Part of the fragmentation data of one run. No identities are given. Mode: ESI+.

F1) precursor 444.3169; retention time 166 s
74.097 100
301.983 12
57.071 7
345.015 5
198.026 5

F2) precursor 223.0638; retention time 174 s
223.063 100
220.849 52
212.986 33
176.981 33

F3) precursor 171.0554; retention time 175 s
148.977 100
130.966 29
89.940 29
107.951 22
125.961 19
71.930 8
141.070 8
72.045 6
89.071 4
90.075 4
83.086 3
73.048 3
84.089 3
136.020 2

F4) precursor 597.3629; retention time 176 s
74.097 100
444.315 14
371.228 11
222.857 9
222.835 5
222.025 5
103.945 5
67.936 5
271.054 4

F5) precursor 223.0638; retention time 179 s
178.086 100
106.066 80
223.063 43
118.066 34
144.068 25
206.083 23
85.873 20

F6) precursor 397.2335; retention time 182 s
74.097 100
216.946 20
216.973 15
57.071 11
303.312 8
303.346 6
101.060 5
369.382 4
220.135 4
278.749 4

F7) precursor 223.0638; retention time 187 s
178.086 100
223.063 92
106.066 65
81.071 48
209.012 47
81.964 35

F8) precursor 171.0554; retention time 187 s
148.977 100
130.967 33
89.940 31
107.951 24
125.961 22
71.930 6
89.072 6
72.938 4
90.075 4
72.045 3
109.101 3
73.049 2
82.066 2
84.089 2

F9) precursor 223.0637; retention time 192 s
223.064 100
209.013 61
178.087 53
106.066 44
170.133 43
109.041 39
59.050 37
73.029 37
69.071 37
56.973 30

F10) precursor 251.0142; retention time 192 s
227.998 100
59.050 44
213.982 27
130.982 15
224.208 12
157.993 10
209.987 8
193.993 5

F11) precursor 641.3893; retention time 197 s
74.097 100
216.882 16
415.254 13
488.343 12
303.329 7
57.070 6
133.086 5
89.060 4
512.832 3
231.840 3
177.112 3
476.792 3
299.680 3
316.369 2

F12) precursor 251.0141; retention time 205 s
227.998 100
59.050 42
213.983 24
209.987 14
216.753 13
130.982 10
157.993 9
234.848 7
55.019 6

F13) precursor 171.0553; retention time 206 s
148.977 100
130.967 38
89.940 30
107.951 26
125.961 20
89.071 7
71.930 6
72.045 4
90.075 4
109.102 4
72.938 4
73.048 3
67.055 3
84.089 3

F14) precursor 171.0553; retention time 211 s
148.977 100
130.967 35
89.940 27
107.951 26
125.961 18
71.930 7
89.071 6
72.045 5
90.075 3
109.102 2
73.048 2
72.938 2
83.086 2
78.063 2

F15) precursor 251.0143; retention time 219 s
59.050 100
227.998 94
213.982 25
157.993 18
130.982 13
209.987 8
57.034 8
55.018 7
151.050 6

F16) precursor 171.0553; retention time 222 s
148.977 100
130.967 36
89.940 34
107.951 25
125.961 21
72.045 6
89.071 5
71.930 4
73.048 3
72.938 2
90.948 2
109.102 2
90.075 2
106.883 2

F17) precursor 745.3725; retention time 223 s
355.201 100
144.081 28
212.128 16
224.128 3

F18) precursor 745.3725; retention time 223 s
355.202 100
356.205 98
144.081 42
212.128 22
145.084 12
213.132 8
224.128 3
225.131 1

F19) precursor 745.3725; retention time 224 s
355.202 100
144.081 31
212.128 16
356.205 16
357.207 8
145.084 3
224.128 2
303.322 2
213.132 2
338.176 1

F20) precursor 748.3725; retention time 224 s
355.202 100
356.205 93
144.081 40
212.128 20
145.084 16
213.132 10
357.209 9
218.829 9
348.294 5
512.487 5
119.125 4
378.869 4
56.019 4
104.853 4

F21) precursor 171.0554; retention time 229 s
148.977 100
130.967 34
89.940 28
107.951 23
125.961 19
89.071 5
71.930 5
72.045 4
72.938 3
73.048 3
90.075 3
53.971 2
63.930 2

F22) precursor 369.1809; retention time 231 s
144.081 100
369.179 64
150.091 44
170.097 42
310.167 31
309.159 27
168.081 21
291.149 21
319.144 21
337.154 20
228.102 18
165.055 14
351.168 13
171.092 13

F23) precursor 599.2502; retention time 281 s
599.250 100
466.173 24
555.222 21
303.341 9
406.155 8
234.128 7
581.238 7
438.182 5
303.309 5
245.748 5
394.153 5
332.147 4
529.160 4
571.638 4

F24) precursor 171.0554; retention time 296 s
145.076 100
128.951 57
146.961 46
105.935 29
55.935 25
146.060 22
123.946 21
150.014 12
122.020 11
72.938 11
71.930 11
113.965 10
90.948 10
149.940 7

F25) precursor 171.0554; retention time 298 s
148.977 100
130.966 33
89.940 30
107.951 23
125.961 21
89.071 5
71.930 5
72.045 4
72.938 3
73.048 3
90.075 2
109.101 2
112.957 1

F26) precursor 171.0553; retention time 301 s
145.076 100
128.951 55
146.961 44
105.935 27
55.935 23
146.060 23
123.946 19
150.014 10
72.938 9
90.948 9
71.930 8
122.020 8
89.940 6
88.969 6

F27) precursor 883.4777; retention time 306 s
140.068 100
217.112 11
74.097 10
766.393 5
303.334 5
354.918 3

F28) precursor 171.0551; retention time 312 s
145.076 100
128.951 53
146.961 42
105.935 28
55.935 27
123.945 20
146.060 19
150.014 13
88.969 9
72.938 9
71.930 9
90.948 8
122.019 7
89.940 7

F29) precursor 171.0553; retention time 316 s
148.977 100
130.967 32
89.940 28
107.951 25
125.961 23
71.930 5
89.071 4
72.045 3
112.956 2
72.938 2
73.048 2
90.948 1
57.070 1
148.942 1

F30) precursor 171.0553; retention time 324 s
145.076 100
128.951 56
146.961 43
105.935 28
55.935 21
146.060 19
123.945 18
150.014 14
72.938 9
122.020 9
89.940 7
148.977 7
149.940 7
90.948 6

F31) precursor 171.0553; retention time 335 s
145.076 100
128.951 63
146.961 45
105.935 32
55.935 29
123.946 22
146.060 21
150.014 14
88.969 12
72.938 12
122.019 10
90.948 9
71.930 8
167.972 8

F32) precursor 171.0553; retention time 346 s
148.977 100
130.967 35
89.940 30
125.961 22
107.951 20
71.930 6
89.071 4
72.045 4
72.938 3
90.075 2
73.048 2
140.025 2
112.956 1
166.988 1

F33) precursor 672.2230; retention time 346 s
329.011 100
301.016 75
346.037 74
302.023 28
248.094 24
344.021 17
303.031 14
426.064 12
222.116 9
220.099 5
207.068 4
259.989 4
211.144 3
346.086 3

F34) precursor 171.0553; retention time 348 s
145.076 100
128.951 69
146.961 52
105.935 33
55.935 30
123.945 28
146.060 19
150.014 12
90.948 12
72.938 11
88.969 10
71.930 10
122.019 8
113.964 8

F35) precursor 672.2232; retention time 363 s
329.011 100
301.016 71
346.037 60
426.062 22
302.024 21
248.095 19
303.031 18
344.022 16
220.100 10
237.969 8
224.209 8
347.024 7
259.989 7
174.149 7

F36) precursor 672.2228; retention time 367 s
329.010 100
330.013 89
302.021 63
301.016 55
427.066 54
426.064 38
303.028 34
248.094 27
249.099 22
70.066 18
399.072 12
291.171 10
445.076 8
181.133 8

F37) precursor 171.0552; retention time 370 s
148.977 100
130.966 33
89.940 33
107.951 25
125.961 22
72.045 5
71.930 4
89.071 4
73.048 3
90.075 3
84.090 1
129.976 1
166.096 1

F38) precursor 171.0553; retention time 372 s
145.076 100
128.951 74
146.961 56
55.935 38
105.935 35
123.945 27
146.060 19
88.969 13
150.014 12
72.938 12
122.020 11
71.930 11
90.948 9
113.964 8

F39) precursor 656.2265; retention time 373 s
303.031 100
348.053 53
385.037 40
207.068 34
305.010 30
291.170 27
357.042 15
287.983 15
301.014 14
222.115 13
181.133 12
428.079 10
277.016 10
206.060 8

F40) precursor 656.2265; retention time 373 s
303.031 100
304.035 85
386.040 50
348.053 46
349.056 43
385.037 37
207.068 36
305.010 28
291.170 24
292.174 24
208.071 23
306.014 21
358.045 17
301.015 16

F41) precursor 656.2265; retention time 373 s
304.035 100
303.031 92
386.042 45
349.057 43
305.042 37
348.051 30
387.043 29
207.067 29
350.058 27
208.071 26
292.173 25
293.175 24
385.036 23
306.014 23

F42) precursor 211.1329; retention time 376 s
123.081 100
153.091 76
211.131 71
111.044 20
205.974 18
125.097 16
71.050 13
151.112 11
95.086 10
165.127 9
193.123 8
86.097 8
156.970 7
70.066 7

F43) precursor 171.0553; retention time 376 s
148.977 100
89.940 31
130.967 30
107.951 21
125.961 18
71.930 5
89.071 4
72.045 4
72.938 3
73.048 1
112.956 1
57.004 1

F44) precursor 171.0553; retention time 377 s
145.076 100
128.951 78
146.961 68
55.935 39
105.935 35
123.946 33
146.060 20
150.014 18
88.969 13
72.938 12
90.948 12
122.019 11
71.930 11
113.964 11

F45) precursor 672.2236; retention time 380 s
303.032 100
301.016 47
305.010 44
347.020 43
271.990 28
207.069 27
364.046 27
317.011 22
259.989 20
70.066 19
221.107 16
191.073 16
291.170 14
222.115 13

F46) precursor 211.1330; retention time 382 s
123.081 100
153.091 86
211.131 83
205.974 28
111.044 23
71.050 19
125.096 18
165.127 16
141.091 15
156.970 15
151.112 13
95.086 12
187.965 10
70.066 10

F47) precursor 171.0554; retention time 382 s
148.977 100
130.967 34
89.940 29
125.961 23
107.951 21
71.930 6
89.071 5
72.045 4
72.938 2
112.956 2
84.089 1
109.102 1
90.075 1
139.036 1

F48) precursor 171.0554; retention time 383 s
145.076 100
128.951 84
146.961 63
105.935 39
55.935 31
123.946 26
146.060 20
71.930 14
88.969 14
150.015 14
72.938 13
90.948 12
122.020 11
113.964 11

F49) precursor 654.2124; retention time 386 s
329.011 100
301.016 100
346.037 79
302.023 38
344.021 27
248.095 26
303.032 15
426.064 15
222.115 10
220.099 10
287.000 5
221.107 5
300.019 5
207.067 4

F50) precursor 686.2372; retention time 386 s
329.011 100
301.016 43
346.037 31
248.095 30
426.064 22
302.025 17
291.171 11
313.988 9
259.989 8
220.099 8
344.020 8
277.016 7
181.134 6
345.041 6

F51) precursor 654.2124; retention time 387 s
302.020 100
301.016 91
330.014 87
329.011 85
346.037 76
347.041 66
303.030 33
344.021 27
248.094 25
249.097 22
427.067 17
304.035 15
345.027 14
303.335 14

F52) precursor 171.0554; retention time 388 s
148.977 100
130.967 31
89.940 29
107.951 23
125.961 19
71.930 5
89.071 5
72.045 4
72.938 3
73.048 2
112.956 2
90.075 2
113.965 1
84.090 1

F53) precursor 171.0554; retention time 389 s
145.076 100
128.951 77
146.961 59
105.935 43
55.935 34
123.945 25
146.060 19
150.014 16
72.938 16
71.930 13
88.969 12
122.020 11
90.948 11
113.964 9

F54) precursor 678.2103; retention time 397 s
370.035 100
635.165 22
678.211 11
376.186 10
326.993 8
348.188 8
538.116 8
360.153 7
374.168 6
138.053 6
251.136 5
369.039 5
397.033 4
375.175 4

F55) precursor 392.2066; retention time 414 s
74.097 100
181.050 24
319.117 21
165.055 14
251.091 12
57.071 10
69.034 6
287.091 2

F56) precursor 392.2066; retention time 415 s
74.097 100
75.100 22
320.120 22
181.050 19
57.071 11
165.055 10
252.094 10
182.053 9
69.034 7
166.058 6
251.091 6
220.160 5
319.117 4
58.074 4

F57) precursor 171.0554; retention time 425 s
148.977 100
130.967 32
89.940 30
107.951 24
125.961 20
71.930 6
72.045 5
89.071 5
56.965 4
163.112 4
72.938 3
141.070 3
97.992 3
135.117 3

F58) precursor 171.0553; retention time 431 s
148.977 100
130.967 31
89.940 30
107.951 24
125.961 18
89.072 4
71.930 4
72.045 3
72.938 3
90.075 2
90.948 2
166.988 2
73.048 2
141.070 2

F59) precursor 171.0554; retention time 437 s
148.977 100
130.967 32
89.940 31
107.951 23
125.961 20
71.930 6
89.071 5
72.045 4
72.938 3
109.102 2
90.074 2
113.965 2
99.970 2
73.048 2

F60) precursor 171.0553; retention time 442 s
148.977 100
130.966 32
89.940 27
125.961 21
107.951 20
89.072 5
71.930 5
72.045 5
141.070 3
72.938 3
109.102 2
84.089 2
73.048 2
83.086 1

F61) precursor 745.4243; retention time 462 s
745.424 100
727.409 16
591.323 13
546.302 13
545.302 13
544.295 6
590.325 6
100.076 6
397.228 6
717.437 3
729.581 3
396.228 3
398.227 3

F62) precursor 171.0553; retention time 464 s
128.951 100
145.076 86
146.961 76
105.935 50
55.935 46
123.945 39
150.014 19
146.060 19
88.969 17
122.020 15
71.930 15
72.938 15
90.948 13
113.964 13

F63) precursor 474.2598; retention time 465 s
74.097 100
217.948 22
303.324 11
217.921 10
57.071 8
236.948 6

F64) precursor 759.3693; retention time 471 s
759.370 100
405.211 48
602.295 12
729.368 8
248.137 7
492.242 6
233.090 5
479.854 4
128.033 4

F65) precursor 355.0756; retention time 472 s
69.034 100
165.055 93
217.007 74
287.050 56
91.058 18
355.074 17
73.047 14
285.008 10
308.901 9
323.050 8
224.202 7
159.998 7
225.273 7

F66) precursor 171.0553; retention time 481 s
128.951 100
145.076 91
146.961 81
105.935 48
55.935 44
123.945 32
146.060 22
150.014 20
88.969 17
72.938 15
71.930 14
122.020 12
113.963 12
90.948 11

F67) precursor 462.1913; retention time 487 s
74.097 100
255.065 81
389.102 68
107.049 20
57.071 8
389.045 3
200.107 2
200.084 2
150.014 2
392.001 2
324.377 2

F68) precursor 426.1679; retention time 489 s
74.097 100
255.042 39
353.077 14
218.036 11
335.069 8
57.071 7
365.393 4
160.000 4
73.970 3
215.011 3
95.879 3

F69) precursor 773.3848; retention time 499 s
773.383 100
419.226 54
602.291 11
572.283 8
248.137 8
224.198 6
462.199 5
247.104 5
151.044 5
191.116 5
80.022 4
119.969 4

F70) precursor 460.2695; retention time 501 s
74.097 100
75.100 18
57.071 10
105.070 8
106.073 4
58.074 3
121.065 2
318.818 1
52.964 1
88.958 1

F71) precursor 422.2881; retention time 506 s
422.288 100
74.097 24
363.250 21
167.881 5

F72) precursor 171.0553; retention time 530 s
128.951 100
146.961 85
145.076 81
105.935 54
55.935 51
123.945 39
150.014 20
72.938 19
122.019 18
146.060 18
88.969 17
71.930 14
90.948 14
113.964 12

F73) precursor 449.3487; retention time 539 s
377.263 100
74.097 99
376.260 21
75.100 12
57.071 11
218.262 7
303.190 6
294.189 5
218.236 5
377.318 4
302.187 3
84.976 3
424.305 3
158.871 3

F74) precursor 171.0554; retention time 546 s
128.951 100
146.961 82
145.076 69
105.935 44
55.935 39
123.946 31
150.014 19
146.060 17
122.019 16
72.938 15
88.969 14
71.930 14
90.948 14
113.964 13

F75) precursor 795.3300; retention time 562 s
727.342 100
584.283 16
391.196 16
630.285 11
303.307 10
294.142 9
303.349 8
460.217 8
749.318 7
474.197 6
121.064 6
541.238 5
413.175 5
363.166 4

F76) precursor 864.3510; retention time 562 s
727.343 100
584.284 18
391.195 14
474.197 11
630.288 10
749.320 7
727.207 6
294.142 5
224.229 5
413.175 5
224.206 5
160.034 4
205.094 4
89.895 4

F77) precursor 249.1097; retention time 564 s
234.103 100
206.109 62
221.133 57
231.116 26
207.117 18
219.081 17
221.096 16
193.101 16
216.093 13
192.094 10
191.085 10
179.086 9
233.096 9
207.081 7

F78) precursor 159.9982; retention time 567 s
159.998 100
132.045 17
132.064 6
55.935 4
147.964 3
129.952 2
56.935 1
72.081 1
129.888 1
79.947 1

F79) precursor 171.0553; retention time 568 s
145.076 100
128.951 91
146.961 66
55.935 43
105.935 41
123.945 31
150.014 28
146.060 26
122.019 17
88.969 16
72.938 15
113.964 13
71.930 12
90.948 11

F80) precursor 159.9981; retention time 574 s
159.998 100
132.045 25
132.064 12
56.935 4
55.935 4
131.060 2
147.962 2
55.989 2

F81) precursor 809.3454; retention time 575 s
741.358 100
405.211 17
630.290 17
584.285 13
294.143 8
474.202 8
763.337 6
427.192 6
541.242 6
174.051 5
377.151 3
205.095 3
317.158 3
248.137 3

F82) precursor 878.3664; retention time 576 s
741.356 100
584.281 14
405.214 12
630.283 12
474.201 9
224.222 8
159.997 7
583.496 7
487.439 6
223.261 6
85.880 6
348.766 5

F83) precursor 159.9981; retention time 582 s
159.998 100
132.045 13
132.064 6
76.933 2
118.960 1
81.885 1

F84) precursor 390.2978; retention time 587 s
390.300 100
74.097 24
87.910 5
164.209 5
91.988 5
159.841 4

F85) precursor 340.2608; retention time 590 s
74.097 100
98.985 38
57.071 14
218.245 5
155.047 4
218.270 3
303.337 3
159.998 2
206.147 2
211.108 2

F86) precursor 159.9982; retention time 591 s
159.998 100
132.045 11
132.064 4
117.959 1
123.035 1

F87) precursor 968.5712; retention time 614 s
968.572 100
489.282 85
502.278 75
345.204 54
195.063 44
180.063 37
811.503 26
940.568 21
936.536 21
459.271 19
152.068 19
474.280 15
457.255 13
303.343 11

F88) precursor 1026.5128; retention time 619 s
397.235 100
429.260 34
636.311 25
419.217 22
214.045 19
174.050 19
202.045 16
451.244 13
213.037 12
303.338 6
596.318 6
172.034 5
436.183 5
437.225 5

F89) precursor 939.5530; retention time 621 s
939.553 100
209.042 14
410.237 13
411.241 12
409.235 9
346.209 6
210.046 6
345.206 5
455.232 5
412.248 5
285.183 5
442.266 5
454.229 4
320.112 4

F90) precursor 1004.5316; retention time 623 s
936.544 100
397.235 28
409.236 25
429.261 24
636.310 20
174.050 16
214.046 16
213.038 12
209.042 11
453.224 9
345.205 9
381.240 8
441.260 8
419.216 7

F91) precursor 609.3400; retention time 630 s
609.339 100
74.097 13
303.329 4
75.100 3
64.978 3
200.951 3
337.209 2
172.080 2
70.019 2

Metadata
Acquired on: Q Exactive HF
Study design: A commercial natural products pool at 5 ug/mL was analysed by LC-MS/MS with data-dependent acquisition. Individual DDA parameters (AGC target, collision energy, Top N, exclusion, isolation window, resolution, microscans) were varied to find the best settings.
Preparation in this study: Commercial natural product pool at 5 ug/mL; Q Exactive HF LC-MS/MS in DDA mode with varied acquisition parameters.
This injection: material: commercial natural products pool; dose: 5 ug/mL; method: DDA, isotope exclusion off
Title: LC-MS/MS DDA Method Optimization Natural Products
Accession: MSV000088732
